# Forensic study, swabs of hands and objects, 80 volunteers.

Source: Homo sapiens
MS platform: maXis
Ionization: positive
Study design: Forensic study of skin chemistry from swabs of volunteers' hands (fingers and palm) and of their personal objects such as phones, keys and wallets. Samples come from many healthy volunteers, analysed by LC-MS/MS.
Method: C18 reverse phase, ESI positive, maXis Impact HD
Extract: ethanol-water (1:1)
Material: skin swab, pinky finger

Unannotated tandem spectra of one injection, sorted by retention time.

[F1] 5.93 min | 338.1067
```text
1) 338.1082;100
2) 314.7238;56
3) 287.1230;45
4) 232.9425;44
5) 296.1153;44
6) 314.1880;44
7) 319.2825;43
8) 203.0235;42
9) 313.6914;42
10) 274.0312;40
```

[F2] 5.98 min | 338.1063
```text
1) 215.0534;100
2) 338.1036;91
3) 277.1035;73
4) 188.9279;66
5) 279.1955;65
6) 198.9934;62
7) 298.9477;62
8) 295.0252;59
9) 188.9606;57
10) 334.9064;57
```

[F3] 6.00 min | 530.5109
```text
1) 412.1090;100
2) 348.7954;94
3) 114.0984;91
4) 410.1863;83
5) 357.2288;82
6) 337.1095;80
7) 261.1742;78
8) 362.7770;74
9) 452.5297;74
10) 392.0682;72
```

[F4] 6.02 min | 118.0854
```text
1) 118.0866;100
```

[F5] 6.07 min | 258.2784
```text
1) 258.2768;100
2) 201.0625;16
3) 185.0840;16
4) 101.0651;15
5) 190.0251;14
6) 244.9845;14
7) 200.0294;14
8) 83.0840;13
9) 218.1105;13
10) 199.0634;12
```

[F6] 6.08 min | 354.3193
```text
1) 354.3240;100
2) 331.2104;82
3) 331.3031;82
4) 213.0843;67
5) 313.0544;65
6) 167.1738;61
7) 311.0037;60
8) 131.0841;57
9) 85.1075;56
10) 345.0518;56
```

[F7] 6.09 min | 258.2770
```text
1) 258.2797;100
2) 200.1051;28
3) 239.1574;27
4) 110.8830;22
5) 244.9687;21
6) 99.0448;20
7) 163.0104;20
8) 232.9969;20
9) 132.0188;20
10) 235.1349;20
```

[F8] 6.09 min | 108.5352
```text
1) 98.5094;100
2) 96.0080;37
3) 87.0030;31
4) 100.9032;15
5) 102.5916;8
```

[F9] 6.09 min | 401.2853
```text
1) 401.2891;100
2) 123.1223;33
3) 315.8849;33
4) 296.2916;32
5) 336.9682;31
6) 333.0714;30
7) 344.0478;29
8) 221.1476;29
9) 378.2651;27
10) 349.2368;27
```

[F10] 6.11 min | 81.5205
```text
1) 79.0194;100
```

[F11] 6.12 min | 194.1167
```text
1) 194.1147;100
2) 179.1024;38
3) 177.0137;36
4) 155.1263;32
5) 123.0784;30
6) 126.0691;30
7) 176.9698;30
8) 135.0443;23
9) 169.9717;10
```

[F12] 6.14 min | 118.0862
```text
1) 118.0860;100
2) 90.9482;20
```
